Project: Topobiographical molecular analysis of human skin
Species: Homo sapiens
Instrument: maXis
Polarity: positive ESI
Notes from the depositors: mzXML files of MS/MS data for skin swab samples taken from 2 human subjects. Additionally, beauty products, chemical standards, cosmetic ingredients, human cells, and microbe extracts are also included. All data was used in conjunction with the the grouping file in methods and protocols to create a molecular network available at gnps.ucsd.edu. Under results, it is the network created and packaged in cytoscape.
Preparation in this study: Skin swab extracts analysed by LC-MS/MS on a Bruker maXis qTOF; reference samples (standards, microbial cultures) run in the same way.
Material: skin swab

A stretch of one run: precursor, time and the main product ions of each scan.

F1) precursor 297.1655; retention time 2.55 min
105.033:0.173 111.080:0.173 147.076:0.150 177.090:0.263 197.013:0.109
228.102:0.109 247.171:0.109 251.099:0.244 254.064:0.132 279.110:0.147
282.181:0.184 285.104:0.162 295.143:0.143 297.166:1.000

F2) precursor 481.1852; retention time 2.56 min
137.058:0.791 151.074:0.133 195.047:0.110 196.092:0.133 222.068:0.296
224.079:0.146 239.069:0.130 239.125:0.120 265.094:0.130 297.113:0.153
298.111:0.179 315.119:1.000 316.122:0.189 337.102:0.120

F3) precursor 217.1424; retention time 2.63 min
107.085:0.102 113.095:0.102 121.059:0.094 125.095:0.305 141.086:0.070
148.037:0.073 154.040:0.133 181.049:0.084 185.116:0.110 189.089:0.091
196.082:0.078 197.096:0.084 215.058:0.117 217.143:1.000

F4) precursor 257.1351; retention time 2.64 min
111.078:0.119 135.115:0.052 141.072:0.046 163.073:0.053 167.103:0.049
209.111:0.049 221.152:0.046 223.060:0.043 239.124:0.053 239.165:0.079
241.144:0.048 255.113:0.075 255.170:0.043 257.134:1.000

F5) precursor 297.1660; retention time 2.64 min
105.030:0.120 107.049:0.140 140.060:0.103 143.108:0.153 163.075:0.096
177.087:0.412 208.085:0.136 211.045:0.110 219.118:0.096 220.209:0.103
257.244:0.120 295.117:0.176 295.148:0.150 297.166:1.000

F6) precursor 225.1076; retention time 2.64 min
99.043:0.236 109.104:0.129 123.079:0.136 149.093:0.154 153.091:0.114
155.062:0.102 204.070:0.129 207.100:0.171 207.137:0.136 209.116:0.184
209.151:0.161 216.097:0.117 223.092:0.181 225.109:1.000

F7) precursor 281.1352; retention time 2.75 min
93.070:0.046 121.028:0.046 126.056:0.050 139.035:0.115 149.023:0.054
165.087:0.119 207.064:0.073 219.144:0.048 225.103:0.067 236.165:0.048
251.124:0.125 265.143:0.059 279.121:0.061 281.134:1.000

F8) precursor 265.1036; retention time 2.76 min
105.070:0.073 107.081:0.113 121.026:0.073 158.054:0.083 207.062:0.194
221.113:0.103 225.073:0.088 247.132:0.086 249.110:0.108 249.145:0.078
263.024:0.096 263.090:0.073 263.122:0.131 265.103:1.000

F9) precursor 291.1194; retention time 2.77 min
96.045:0.055 109.061:0.083 123.076:0.069 135.080:0.049 145.098:0.061
194.090:0.085 194.967:0.053 200.063:0.051 207.061:0.142 209.160:0.053
239.163:0.067 248.158:0.093 289.138:0.065 291.119:1.000

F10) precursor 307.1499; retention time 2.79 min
129.069:0.065 137.977:0.056 161.095:0.071 162.134:0.058 167.108:0.065
235.134:0.062 265.065:0.056 269.995:0.056 283.074:0.071 287.132:0.060
289.135:0.138 305.097:0.085 305.140:0.067 307.148:1.000

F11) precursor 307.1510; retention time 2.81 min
113.060:0.071 114.103:0.074 119.088:0.071 155.104:0.074 181.045:0.159
215.969:0.076 225.145:0.106 226.089:0.074 265.135:0.076 269.078:0.074
270.139:0.082 289.140:0.106 305.134:0.109 307.149:1.000

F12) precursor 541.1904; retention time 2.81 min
119.051:0.115 181.047:1.000 181.087:0.102 182.051:0.151 199.060:0.216
279.116:0.104 281.132:0.115 283.150:0.836 284.152:0.133 289.106:0.130
307.112:0.128 325.092:0.120 331.146:0.141 343.100:0.188

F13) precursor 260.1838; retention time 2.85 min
106.039:0.400 119.035:1.000 125.092:0.383 132.979:0.270 143.109:0.374
144.110:0.296 160.060:0.687 171.099:0.591 189.110:0.348 197.049:0.278
225.111:0.339 227.123:0.626 245.137:0.296 258.174:0.287

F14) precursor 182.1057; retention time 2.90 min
100.990:0.050 101.094:0.029 107.069:0.190 113.027:0.043 129.020:0.036
131.036:0.028 145.017:0.022 154.074:0.101 157.052:0.018 163.025:0.023
163.132:1.000 164.133:0.089 175.065:0.022 182.105:0.836

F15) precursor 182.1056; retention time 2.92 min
100.989:0.029 101.092:0.016 107.069:0.148 131.034:0.024 145.018:0.024
149.046:0.021 154.073:0.037 163.026:0.026 163.131:1.000 164.134:0.114
165.136:0.016 169.098:0.020 175.067:0.022 182.105:0.570

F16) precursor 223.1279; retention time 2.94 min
107.068:0.024 113.029:0.042 117.033:0.024 129.019:0.025 141.957:0.024
161.099:0.029 163.131:0.139 164.133:0.034 185.052:0.037 207.064:0.025
207.137:0.028 214.120:0.082 221.109:0.069 223.128:1.000

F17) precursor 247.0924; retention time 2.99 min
99.087:0.075 125.018:0.070 125.098:0.139 199.190:0.251 201.080:0.148
211.057:0.072 211.091:0.214 215.130:0.072 219.091:0.097 220.099:0.084
228.138:0.078 245.136:0.097 245.194:0.089 247.093:1.000

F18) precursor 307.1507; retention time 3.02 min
123.078:0.053 139.072:0.030 153.062:0.032 158.074:0.028 177.125:0.028
184.004:0.030 187.108:0.029 190.076:0.033 207.081:0.034 208.092:0.030
215.140:0.028 263.103:0.032 264.105:0.029 307.150:1.000

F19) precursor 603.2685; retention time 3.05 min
153.020:0.033 191.034:0.024 209.047:0.253 210.049:0.030 227.057:0.325
228.060:0.033 245.068:0.377 246.070:0.051 263.078:0.156 365.133:0.020
415.163:1.000 416.165:0.208 417.164:0.061 433.173:0.038

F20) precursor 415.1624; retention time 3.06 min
147.081:0.135 167.077:0.101 203.095:0.101 209.043:0.210 211.094:0.210
227.057:0.528 245.068:0.322 251.131:0.131 259.055:0.139 261.042:0.105
263.078:0.183 397.148:0.101 413.180:0.135 415.162:1.000

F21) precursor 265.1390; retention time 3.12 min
95.087:0.108 117.020:0.077 163.110:0.092 173.053:0.083 191.102:0.138
207.136:0.095 209.118:0.314 221.113:0.114 225.053:0.086 229.147:0.145
247.149:0.080 249.146:0.255 263.121:0.172 265.141:1.000

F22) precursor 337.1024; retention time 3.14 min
125.055:0.037 155.066:0.040 175.112:0.028 181.047:0.041 221.074:0.039
230.089:0.026 261.096:0.041 273.145:0.025 280.105:0.027 299.055:0.026
317.190:0.027 335.145:0.052 335.180:0.318 337.103:1.000

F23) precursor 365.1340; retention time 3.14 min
122.035:0.023 156.073:0.029 167.065:0.036 177.168:0.027 203.101:0.025
291.160:0.034 323.235:0.024 338.114:0.024 349.202:0.028 353.101:0.031
354.661:0.027 363.178:0.062 363.226:0.028 365.135:1.000

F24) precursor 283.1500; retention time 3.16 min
95.049:0.039 107.049:0.038 125.096:0.048 149.096:0.048 165.127:0.046
183.063:0.038 223.127:0.048 245.160:0.038 253.087:0.297 264.167:0.042
269.138:0.091 281.134:0.055 281.168:0.065 283.151:1.000

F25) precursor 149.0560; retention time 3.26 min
91.053:0.043 105.033:0.489 105.066:0.031 106.035:0.063 119.053:0.042
121.022:0.032 123.045:0.040 129.051:0.040 131.046:0.034 133.098:0.039
147.110:0.047 149.058:1.000

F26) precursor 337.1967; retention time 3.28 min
107.085:0.067 109.028:0.059 111.040:0.077 115.071:0.072 124.966:0.069
153.092:0.064 164.081:0.059 211.059:0.064 226.122:0.062 256.137:0.072
285.098:0.094 301.180:0.094 335.180:0.178 337.197:1.000

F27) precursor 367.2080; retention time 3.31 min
167.070:0.045 243.098:0.054 251.123:0.315 291.153:0.065 293.133:0.052
309.109:0.046 309.162:0.167 310.162:0.060 329.186:0.055 341.131:0.048
349.165:0.046 365.135:1.000 365.190:0.183 367.206:0.701

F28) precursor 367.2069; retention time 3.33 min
125.095:0.051 195.095:0.067 222.125:0.051 243.094:0.061 251.123:0.276
265.140:0.046 291.163:0.055 293.137:0.079 309.164:0.258 310.168:0.070
349.204:0.056 365.134:1.000 365.191:0.228 367.206:0.664

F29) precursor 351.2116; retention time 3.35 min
123.049:0.030 137.098:0.030 141.091:0.033 195.099:0.045 213.090:0.031
235.091:0.098 277.103:0.042 293.134:0.071 305.099:0.040 333.205:0.031
335.184:0.044 349.161:0.079 349.191:0.149 351.212:1.000

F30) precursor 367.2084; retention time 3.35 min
151.108:0.026 177.986:0.027 183.059:0.036 218.084:0.028 251.121:0.100
252.123:0.063 284.122:0.028 293.133:0.036 309.166:0.111 310.164:0.038
349.188:0.040 365.134:1.000 365.194:0.152 367.207:0.407

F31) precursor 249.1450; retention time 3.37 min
143.108:0.056 147.080:0.062 151.069:0.056 153.065:0.050 173.048:0.064
183.083:0.048 187.076:0.050 190.075:0.060 213.089:0.050 221.098:0.050
229.028:0.052 229.076:0.080 247.093:0.066 249.144:1.000

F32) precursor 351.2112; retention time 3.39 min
115.054:0.056 143.088:0.038 155.036:0.044 155.105:0.040 173.047:0.045
191.057:0.037 235.093:0.111 277.101:0.059 293.131:0.106 307.139:0.050
321.158:0.048 333.213:0.045 349.198:0.043 351.212:1.000

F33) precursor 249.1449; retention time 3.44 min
95.048:0.031 105.070:0.030 123.078:0.031 153.089:0.037 172.053:0.033
176.076:0.030 181.052:0.038 189.088:0.031 189.120:0.030 193.061:0.034
199.097:0.030 202.065:0.030 207.114:0.037 249.145:1.000

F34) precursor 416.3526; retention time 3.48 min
98.095:0.115 126.053:0.082 145.062:0.066 154.119:0.066 155.039:0.125
177.083:0.072 183.132:0.107 208.043:0.097 332.236:0.095 345.223:0.069
347.238:0.066 379.179:0.066 401.222:0.123 416.349:1.000

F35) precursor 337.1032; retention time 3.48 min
121.031:0.026 175.069:0.024 201.130:0.026 221.130:0.025 241.076:0.027
258.059:0.025 265.075:0.025 272.176:0.029 281.140:0.025 284.184:0.026
319.154:0.026 332.080:0.026 335.180:0.140 337.102:1.000

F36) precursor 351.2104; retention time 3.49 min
105.068:0.066 127.037:0.155 149.057:0.071 154.124:0.091 155.130:0.108
170.056:0.130 171.063:0.236 181.133:0.145 183.094:0.088 205.096:0.066
225.110:0.098 349.161:0.165 349.198:0.452 351.213:1.000

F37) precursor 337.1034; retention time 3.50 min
181.047:0.028 185.082:0.029 204.099:0.030 226.089:0.032 229.073:0.042
279.080:0.032 283.214:0.030 288.107:0.036 289.059:0.037 317.205:0.050
331.153:0.030 335.141:0.041 335.180:0.377 337.102:1.000

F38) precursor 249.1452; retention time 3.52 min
106.067:0.043 119.088:0.054 139.051:0.045 142.066:0.047 155.098:0.045
189.052:0.047 191.141:0.050 192.079:0.052 209.152:0.045 216.115:0.047
229.070:0.067 247.082:0.084 247.136:0.084 249.144:1.000

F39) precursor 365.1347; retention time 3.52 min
135.080:0.020 153.089:0.030 160.110:0.018 175.146:0.018 193.121:0.040
195.097:0.024 206.090:0.024 243.093:0.022 247.085:0.020 286.136:0.019
333.133:0.022 363.178:0.077 363.212:0.043 365.135:1.000

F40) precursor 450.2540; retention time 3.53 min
107.081:0.692 146.067:0.942 177.094:0.577 223.134:0.769 233.110:0.615
249.145:0.827 251.125:0.596 271.111:0.692 287.146:1.000 347.193:0.731
349.200:0.885 377.269:0.654 413.243:0.596 431.234:0.654

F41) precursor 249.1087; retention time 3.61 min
107.049:0.043 108.048:0.054 129.064:0.045 161.055:0.047 168.071:0.050
193.072:0.048 193.120:0.048 209.040:0.048 215.053:0.060 218.139:0.050
234.178:0.047 242.152:0.067 247.126:0.048 249.108:1.000

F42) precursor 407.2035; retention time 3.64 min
99.043:0.062 123.040:0.078 136.048:0.065 181.082:0.082 221.074:0.087
251.045:0.069 251.122:0.238 252.133:0.058 265.140:0.094 361.228:0.065
373.236:0.067 405.189:0.073 405.238:0.105 407.202:1.000

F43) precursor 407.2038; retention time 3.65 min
163.074:0.165 211.137:0.138 223.129:0.157 224.129:0.107 227.124:0.165
251.123:0.161 252.128:0.123 263.127:0.126 319.101:0.111 373.174:0.123
374.194:0.142 405.184:0.234 405.223:0.180 407.205:1.000

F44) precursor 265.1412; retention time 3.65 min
111.079:0.269 121.099:0.295 125.099:0.221 149.094:0.221 151.076:0.376
161.094:0.195 183.096:0.235 204.179:0.201 207.101:0.778 209.113:0.235
223.093:0.208 231.136:0.215 249.037:0.208 265.142:1.000

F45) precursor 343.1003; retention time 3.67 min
105.033:0.272 106.036:0.062 135.081:0.054 163.074:1.000 164.078:0.056
181.050:0.215 199.056:0.051 267.161:0.058 275.197:0.059 293.209:0.061
305.189:0.051 311.222:0.080 341.194:0.050 341.270:0.059

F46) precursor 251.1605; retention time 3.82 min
105.067:0.065 143.067:0.068 151.054:0.065 167.085:0.092 175.112:0.125
177.123:0.065 179.006:0.065 181.090:0.068 196.107:0.068 220.099:0.070
240.108:0.068 247.093:0.068 249.144:0.171 251.160:1.000

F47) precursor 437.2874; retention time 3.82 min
92.052:0.071 121.066:0.069 125.095:0.103 141.110:0.066 148.027:0.079
161.135:0.066 185.120:0.066 239.123:0.098 281.135:0.077 318.668:0.066
344.188:0.069 421.282:0.087 435.235:0.251 437.286:1.000

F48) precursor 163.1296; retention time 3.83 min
105.032:1.000 106.034:0.246 107.068:0.187 120.092:0.117 121.100:0.275
123.966:0.135 129.018:0.111 135.080:0.135 143.072:0.135 143.094:0.146
151.052:0.140 152.077:0.111 161.085:0.123 163.129:0.222

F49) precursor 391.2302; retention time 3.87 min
129.090:0.086 157.087:0.166 175.092:0.112 227.129:0.158 228.129:0.119
231.121:0.287 245.134:0.138 353.179:0.089 355.211:0.298 357.228:0.105
373.220:1.000 374.224:0.217 375.226:0.107 389.194:0.119

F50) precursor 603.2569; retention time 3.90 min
102.066:0.071 131.085:0.067 133.105:0.055 221.130:0.053 261.108:0.204
265.144:0.053 283.095:0.059 286.173:0.057 365.134:1.000 365.179:0.065
366.139:0.383 367.152:0.067 388.143:0.063 420.217:0.055

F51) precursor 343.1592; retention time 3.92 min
105.031:0.469 107.044:0.072 135.083:0.076 163.075:1.000 164.077:0.205
165.089:0.081 171.106:0.089 195.100:0.062 231.131:0.074 249.183:0.126
291.185:0.070 307.200:0.103 309.205:0.099 327.153:0.072

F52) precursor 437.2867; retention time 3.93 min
166.061:0.034 180.092:0.037 193.092:0.047 195.097:0.050 197.079:0.036
198.079:0.047 210.127:0.036 225.106:0.040 231.163:0.036 277.181:0.039
354.073:0.034 435.234:0.286 435.269:0.137 437.285:1.000

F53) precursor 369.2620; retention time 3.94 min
120.094:0.092 123.077:0.083 145.108:0.083 183.096:0.118 229.121:0.086
249.149:0.115 267.155:0.124 272.097:0.086 277.215:0.198 351.249:0.134
366.139:0.102 367.141:0.172 367.206:1.000 369.258:0.102

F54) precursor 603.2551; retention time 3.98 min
93.074:0.038 123.079:0.062 135.075:0.049 261.108:0.313 262.115:0.111
365.134:1.000 366.139:0.296 367.140:0.092 369.198:0.041 451.196:0.037
522.140:0.036 529.325:0.036 575.797:0.037 601.307:0.044

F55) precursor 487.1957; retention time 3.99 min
103.050:0.032 107.048:0.099 131.048:0.071 133.066:0.053 146.035:0.067
163.037:0.050 177.053:0.038 178.061:0.088 191.068:0.041 224.075:0.031
261.106:0.110 325.141:1.000 326.144:0.252 327.147:0.043

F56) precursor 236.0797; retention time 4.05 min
100.990:0.013 105.032:0.304 117.090:0.161 123.043:0.032 163.074:1.000
203.096:0.011 214.080:0.025 219.147:0.023 233.825:0.011 234.079:0.016
236.079:0.181

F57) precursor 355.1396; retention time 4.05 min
145.018:0.067 155.072:0.107 173.079:0.074 177.073:0.067 178.998:0.062
236.079:1.000 237.081:0.082 255.050:0.079 258.101:0.149 259.108:0.072
273.060:0.111 291.071:0.066 335.180:0.061 355.138:0.066

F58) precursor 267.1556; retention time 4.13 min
161.997:0.095 178.098:0.091 179.006:0.102 194.076:0.084 199.080:0.084
217.075:0.088 217.113:0.091 222.098:0.088 223.115:0.099 238.109:0.091
239.049:0.084 239.172:0.088 265.137:0.255 267.155:1.000

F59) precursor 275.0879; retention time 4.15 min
109.100:0.095 123.079:0.070 136.059:0.057 147.118:0.055 149.134:0.077
159.075:0.059 183.140:0.055 217.066:0.057 217.120:0.070 253.047:0.055
257.244:0.090 267.138:0.059 269.124:0.064 275.086:1.000

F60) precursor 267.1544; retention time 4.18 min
105.070:0.056 115.059:0.059 119.081:0.054 143.101:0.064 154.082:0.056
161.097:0.056 187.119:0.061 190.095:0.061 194.104:0.056 207.098:0.148
207.131:0.059 208.121:0.059 248.128:0.099 267.155:1.000

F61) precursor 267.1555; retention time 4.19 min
105.038:0.075 125.093:0.075 131.089:0.066 135.122:0.075 183.072:0.075
189.082:0.078 189.172:0.087 213.127:0.066 221.145:0.069 223.175:0.084
233.181:0.069 244.058:0.072 244.114:0.072 267.154:1.000

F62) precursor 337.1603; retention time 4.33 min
110.065:0.208 135.078:0.185 147.119:0.185 151.063:0.192 155.087:0.254
185.106:0.185 199.161:0.239 203.092:0.192 211.090:0.331 233.071:0.185
275.164:0.323 302.175:0.269 335.221:0.523 337.160:1.000

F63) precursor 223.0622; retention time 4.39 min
105.030:0.609 106.065:0.348 115.052:0.652 135.079:0.551 137.096:0.391
147.080:0.580 155.054:0.435 164.983:0.638 190.997:0.420 207.032:1.000
207.135:0.493 209.008:0.667 209.037:0.362 223.065:0.580

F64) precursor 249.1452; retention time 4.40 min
113.061:0.046 127.080:0.046 155.066:0.056 189.123:0.048 191.177:0.062
194.096:0.050 199.083:0.050 208.138:0.071 215.149:0.048 230.128:0.048
231.136:0.071 232.104:0.048 247.130:0.325 249.143:1.000

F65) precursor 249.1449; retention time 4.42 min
95.052:0.045 121.066:0.047 149.057:0.040 161.133:0.047 176.145:0.063
178.039:0.039 197.012:0.037 201.015:0.043 205.120:0.056 229.100:0.042
231.100:0.037 233.123:0.037 247.127:0.385 249.144:1.000

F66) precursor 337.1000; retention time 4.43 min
136.076:0.052 145.098:0.044 157.018:0.045 163.112:0.049 185.112:0.040
189.090:0.044 214.126:0.042 251.100:0.040 261.125:0.040 264.005:0.040
265.127:0.040 297.126:0.042 335.180:0.126 337.104:1.000

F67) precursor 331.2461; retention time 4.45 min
105.031:0.269 133.100:0.065 149.058:1.000 150.056:0.062 167.100:0.067
195.100:0.065 219.095:0.067 234.153:0.067 239.114:0.065 251.138:0.062
277.212:0.072 280.131:0.065 294.201:0.090 295.198:0.072

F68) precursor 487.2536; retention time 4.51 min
93.070:0.231 225.114:0.190 227.127:1.000 228.129:0.308 243.118:0.206
245.138:0.583 261.104:0.292 265.138:0.158 293.167:0.227 299.146:0.174
300.153:0.182 451.224:0.174 469.242:0.595 470.244:0.405

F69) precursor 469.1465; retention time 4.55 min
181.086:0.020 260.172:0.019 261.111:0.045 262.112:0.038 311.186:0.020
417.268:0.034 433.263:0.039 434.267:0.022 435.276:0.034 436.242:0.026
451.320:0.026 466.252:0.042 467.251:0.061 469.148:1.000

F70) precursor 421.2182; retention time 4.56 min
144.092:0.080 149.057:0.083 167.136:0.095 211.091:0.137 221.147:0.083
227.128:0.083 233.112:0.155 246.143:0.116 261.108:0.119 386.266:0.125
401.218:0.089 419.240:0.262 419.273:0.399 421.217:1.000

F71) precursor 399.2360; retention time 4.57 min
123.076:0.115 125.093:0.158 155.105:0.162 171.101:0.299 173.111:0.162
183.132:0.150 213.127:0.128 227.126:0.350 313.131:0.128 318.140:0.132
363.228:0.167 379.239:0.132 397.217:0.132 399.238:1.000

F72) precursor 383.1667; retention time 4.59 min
137.056:0.102 157.085:0.091 175.070:0.124 219.130:0.149 226.128:0.120
237.114:0.098 245.136:0.149 249.113:0.127 263.121:0.109 281.170:0.105
323.144:0.233 333.201:0.135 381.246:0.131 383.166:1.000

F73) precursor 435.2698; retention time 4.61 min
109.098:0.122 227.126:0.252 229.142:0.258 239.163:0.091 245.139:0.219
291.149:0.106 344.151:0.091 378.173:0.091 399.238:0.386 400.239:0.094
433.173:0.140 433.204:0.106 433.253:0.137 435.271:1.000

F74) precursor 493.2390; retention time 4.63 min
101.061:0.070 111.044:0.167 183.104:0.055 201.110:0.251 273.168:1.000
274.172:0.194 401.214:0.736 402.218:0.210 403.226:0.084 457.291:0.049
473.271:0.255 474.276:0.147 491.293:0.055 493.238:0.498

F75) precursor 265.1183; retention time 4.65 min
101.059:0.055 135.079:0.049 159.035:0.040 183.097:0.034 185.011:0.069
193.064:0.032 203.018:0.040 203.134:0.036 229.091:0.218 229.152:0.032
257.070:0.043 263.108:0.039 263.159:0.046 265.119:1.000

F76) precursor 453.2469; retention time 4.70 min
93.073:0.070 95.081:0.088 123.047:0.066 125.064:0.070 163.113:0.061
175.012:0.061 215.137:0.095 223.163:0.068 227.126:0.297 351.213:0.066
361.221:0.066 433.253:0.075 451.246:0.118 453.246:1.000

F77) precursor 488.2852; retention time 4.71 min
107.083:0.180 117.066:0.169 163.111:0.157 164.120:0.137 207.134:0.137
227.126:0.596 229.149:0.177 245.139:0.620 246.142:0.212 283.146:0.141
451.302:0.141 453.248:1.000 454.257:0.294 455.258:0.204

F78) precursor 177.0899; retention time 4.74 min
97.068:0.057 105.032:0.822 106.036:0.162 119.084:0.040 123.043:0.194
137.049:0.048 141.049:0.042 141.091:0.040 142.075:0.053 143.108:0.055
149.070:0.051 175.086:0.046 175.107:0.042 177.089:1.000

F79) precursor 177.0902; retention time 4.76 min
88.111:0.060 105.032:0.729 106.035:0.144 107.085:0.055 116.063:0.065
116.980:0.060 123.042:0.298 132.077:0.084 146.970:0.055 158.001:0.055
169.013:0.055 169.085:0.078 175.123:0.063 177.090:1.000

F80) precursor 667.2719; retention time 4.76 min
155.070:0.496 345.128:1.000 346.139:0.220 365.134:0.157 382.252:0.130
407.210:0.126 415.232:0.220 491.785:0.146 503.230:0.138 527.246:0.138
649.301:0.630 650.306:0.217 665.337:0.177 665.382:0.154

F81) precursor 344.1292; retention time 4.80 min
105.032:0.229 106.037:0.055 137.095:0.070 163.047:0.042 163.074:1.000
164.075:0.152 173.091:0.051 240.230:0.062 251.078:0.081 291.073:0.051
307.224:0.051 311.227:0.042 341.674:0.051 344.131:0.151

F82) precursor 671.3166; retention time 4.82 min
95.083:0.255 125.055:0.215 149.057:0.302 163.073:0.255 335.214:0.315
365.129:0.396 365.188:0.262 369.157:0.228 370.176:0.262 423.988:0.201
429.182:0.201 563.871:0.201 668.338:0.228 669.276:1.000

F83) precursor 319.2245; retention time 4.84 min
118.003:0.074 137.058:0.111 139.006:0.070 215.146:0.081 233.163:0.077
245.112:0.081 278.178:0.077 281.244:0.081 285.098:0.074 293.205:0.077
314.138:0.074 317.164:0.158 317.210:0.087 319.223:1.000

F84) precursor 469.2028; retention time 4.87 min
125.099:0.044 155.102:0.054 207.130:0.058 251.133:0.039 261.108:0.114
335.127:0.039 348.161:0.041 409.180:0.094 410.179:0.068 436.302:0.046
437.239:0.042 466.279:0.065 467.256:0.070 469.204:1.000

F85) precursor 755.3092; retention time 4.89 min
121.066:0.145 131.088:0.167 153.111:0.125 161.135:0.114 195.116:0.152
249.148:0.125 253.156:0.122 298.170:0.114 345.207:0.118 380.741:0.137
455.196:0.160 473.775:0.110 529.755:0.110 755.307:1.000

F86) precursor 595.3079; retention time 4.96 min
95.089:0.113 209.123:0.102 267.150:0.113 279.150:0.197 337.108:0.102
365.132:0.135 389.219:0.102 407.217:0.102 479.263:0.106 541.303:0.142
563.383:0.142 592.359:0.120 593.332:0.401 595.310:1.000

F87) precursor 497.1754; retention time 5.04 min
119.086:0.033 121.061:0.033 153.090:0.033 155.051:0.032 183.098:0.040
209.152:0.047 217.163:0.033 261.111:0.110 307.203:0.032 337.105:0.041
376.208:0.034 390.089:0.035 463.306:0.049 497.177:1.000

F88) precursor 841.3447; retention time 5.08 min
129.068:0.088 155.082:0.065 193.098:0.064 221.141:0.064 228.135:0.055
279.173:0.071 339.201:0.067 481.222:0.094 541.238:0.094 543.327:0.064
837.381:0.081 838.414:0.055 839.403:0.071 841.344:1.000

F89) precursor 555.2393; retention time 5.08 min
91.054:0.093 109.100:0.098 117.071:0.103 143.081:0.084 174.133:0.105
227.125:0.107 261.106:0.126 277.209:0.091 377.232:0.081 501.323:0.095
519.315:0.086 539.359:0.098 553.331:0.179 555.238:1.000

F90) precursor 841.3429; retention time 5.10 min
95.048:0.058 115.050:0.051 145.102:0.088 167.069:0.050 195.117:0.077
219.110:0.069 221.132:0.059 236.147:0.061 279.176:0.054 601.240:0.075
837.396:0.061 839.345:0.059 839.460:0.070 841.344:1.000

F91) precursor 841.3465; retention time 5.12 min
105.071:0.075 157.100:0.103 185.101:0.083 199.145:0.080 207.119:0.106
241.157:0.083 243.138:0.080 258.146:0.075 421.202:0.096 422.195:0.085
481.209:0.085 601.266:0.093 837.459:0.075 841.345:1.000
